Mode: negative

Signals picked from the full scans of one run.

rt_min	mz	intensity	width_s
14.71	101.963	2.6e1	14
14.73	145.963	1.0e1	15
14.73	180.863	7.3e0	9
14.74	709.448	2.5e1	4
14.76	354.195	2.6e1	11
14.76	246.848	2.4e1	23
14.78	144.882	2.6e1	12
14.78	300.860	1.3e1	8
14.81	262.803	1.8e1	6
14.81	714.166	1.2e1	10
14.83	102.930	2.0e1	49
14.85	240.898	3.1e1	8
14.85	246.854	1.9e1	7
14.85	216.846	9.9e0	6
14.86	234.863	1.8e1	5
14.88	136.889	1.7e1	8
14.90	241.852	2.5e1	37
14.90	144.917	1.9e1	30
14.91	178.833	1.6e1	6
14.91	200.844	1.3e1	12
14.93	709.458	3.2e1	16
14.93	182.930	1.9e1	16
14.93	344.836	1.3e1	12
14.96	118.924	2.5e1	12
14.96	196.896	1.7e1	8
14.96	125.924	1.5e1	23
14.96	159.930	7.1e0	9
14.98	244.847	3.3e1	9
14.98	243.853	2.0e1	7
14.98	182.926	2.0e1	10
15.00	485.257	2.6e1	15
15.00	477.156	1.2e1	8
15.02	234.870	2.6e1	5
15.02	101.928	2.1e1	18
15.02	178.839	1.9e1	14
15.03	262.810	3.2e1	18
15.03	246.856	2.2e1	15
15.03	184.887	1.3e1	10
15.05	144.888	2.9e1	9
15.05	143.892	2.4e1	11
15.07	425.237	1.2e1	9
15.08	260.806	2.2e1	8
15.08	261.810	1.7e1	12
15.10	222.852	1.7e1	6
15.10	240.902	1.5e1	8
15.10	101.964	1.3e1	15
15.12	244.852	3.1e1	12
15.12	264.813	2.0e1	6
15.13	126.903	1.8e1	8
15.15	189.876	9.0e0	7
15.17	148.895	1.8e1	32
15.19	925.212	3.0e1	11
15.19	140.894	2.7e1	38
15.19	143.895	1.8e1	7
15.20	144.915	2.6e1	24
15.20	259.814	2.4e1	11
15.20	216.848	2.1e1	19
15.20	475.130	1.1e1	8
15.22	234.864	2.7e1	14
15.22	174.855	2.3e1	9
15.22	577.060	1.3e1	9
15.24	200.849	2.5e1	12
15.24	169.871	1.9e1	18
15.24	136.886	1.7e1	21
15.29	485.268	3.0e1	7
15.29	477.144	2.0e1	13
15.30	237.864	3.5e1	13
15.30	239.862	2.2e1	26
15.30	188.880	1.6e1	22
15.30	243.865	1.2e1	8
15.32	216.845	2.4e1	43
15.34	163.885	8.1e0	9
15.36	256.816	2.7e1	11
15.36	261.808	1.9e1	10
15.37	146.895	3.5e1	7
15.37	176.850	3.1e1	4
15.37	114.930	2.8e1	88
15.37	126.901	2.0e1	22
15.37	190.880	2.0e1	17
15.37	805.167	1.9e1	7
15.39	178.939	2.3e1	15
15.39	143.895	2.1e1	10
15.41	199.844	2.6e1	17
15.41	293.168	1.8e1	33
15.41	178.840	1.5e1	12
15.41	219.973	1.2e1	9
15.44	743.469	1.9e1	6
15.46	802.521	1.6e1	7
15.47	176.847	1.9e1	9
15.47	479.140	1.0e1	7
15.49	260.809	2.5e1	10
15.49	653.246	1.2e1	5
15.49	476.150	1.0e1	7
15.54	160.927	2.2e1	20
15.54	145.892	1.7e1	19
15.54	594.131	1.2e1	9
15.54	101.964	1.0e1	8
15.54	471.134	9.1e0	7
15.56	805.583	2.9e1	6
15.56	169.872	1.9e1	43
15.56	691.509	1.4e1	11
15.58	146.896	3.2e1	13
15.58	278.978	2.3e1	21
15.58	200.888	2.0e1	14
15.58	501.122	1.3e1	16
15.58	833.171	5.4e0	7
15.61	132.919	8.1e0	11
15.61	236.810	7.7e0	11
15.63	167.869	2.0e1	10
15.63	293.168	1.7e1	7
15.64	142.887	2.4e1	19
15.64	474.141	1.1e1	10
15.66	146.890	2.4e1	7
15.66	259.812	1.5e1	7
15.70	237.863	2.9e1	29
15.70	264.812	1.4e1	8
15.71	236.858	2.0e1	12
15.71	258.972	1.4e1	18
15.71	182.929	7.9e0	10
15.73	475.123	2.9e1	8
15.73	710.470	2.3e1	13
15.73	182.985	1.5e1	17
15.73	805.190	1.4e1	11
15.73	573.054	1.1e1	6
15.75	113.922	3.3e1	50
15.75	403.143	2.9e1	6
15.75	260.809	1.8e1	6
15.76	714.155	2.3e1	7
15.76	483.259	2.1e1	21
15.76	140.896	1.5e1	12
15.78	641.366	2.1e1	12
15.78	258.818	1.6e1	9
15.78	575.046	1.1e1	8
15.78	169.980	1.0e1	15
15.80	102.933	1.4e1	9
15.81	146.891	2.9e1	7
15.81	126.904	2.1e1	7
15.83	238.857	3.1e1	31
15.85	637.138	2.3e1	10
15.85	259.811	1.7e1	7
15.85	362.720	1.3e1	6
15.85	380.695	6.1e0	7
15.87	126.899	2.2e1	9
15.87	425.338	1.1e1	11
15.88	216.843	2.7e1	5
15.88	425.096	1.6e1	12
15.88	236.864	1.5e1	10
15.88	116.180	1.4e1	14
15.90	176.843	1.6e1	12
15.92	239.867	1.5e1	5
15.92	362.729	1.5e1	13
15.92	691.518	1.4e1	7
15.92	518.936	1.2e1	8
15.93	236.809	1.1e1	12
15.95	789.198	1.7e1	14
15.95	1001.222	1.5e1	10
15.97	164.886	3.2e1	5
15.97	260.807	1.3e1	7
15.97	234.869	9.9e0	5
15.98	218.819	2.6e1	8
15.98	219.975	2.3e1	15
15.98	144.916	2.3e1	20
16.00	130.985	1.2e1	10
16.00	517.112	1.1e1	14
16.00	627.381	1.0e1	8
16.02	201.848	2.4e1	14
16.02	293.169	1.9e1	12
16.02	322.775	1.2e1	13
16.02	790.183	1.0e1	9
16.04	182.983	2.3e1	16
16.04	216.849	2.1e1	19
16.04	180.935	1.1e1	11
16.05	160.928	1.2e1	9
16.07	259.811	1.6e1	5
16.07	135.892	1.1e1	13
16.07	148.895	9.1e0	8
16.09	161.882	2.8e1	6
16.10	136.887	2.4e1	22
16.10	142.883	2.1e1	9
16.10	187.878	9.1e0	9
16.12	220.813	1.7e1	10
16.14	293.165	2.0e1	7
16.14	132.918	1.9e1	23
16.14	244.809	1.2e1	17
16.15	164.888	2.8e1	14
16.15	182.979	2.1e1	16
16.17	805.600	3.4e1	12
16.21	691.530	2.0e1	9
16.21	637.115	1.4e1	9
16.21	735.157	9.1e0	9
16.22	178.841	2.3e1	10
16.22	158.887	2.3e1	23
16.22	501.099	1.2e1	10
16.22	382.711	1.1e1	9
16.22	316.766	1.0e1	7
16.24	216.843	2.6e1	14
16.24	220.819	2.0e1	7
16.24	198.853	1.5e1	10
16.24	1001.209	1.5e1	6
16.26	144.882	2.8e1	12
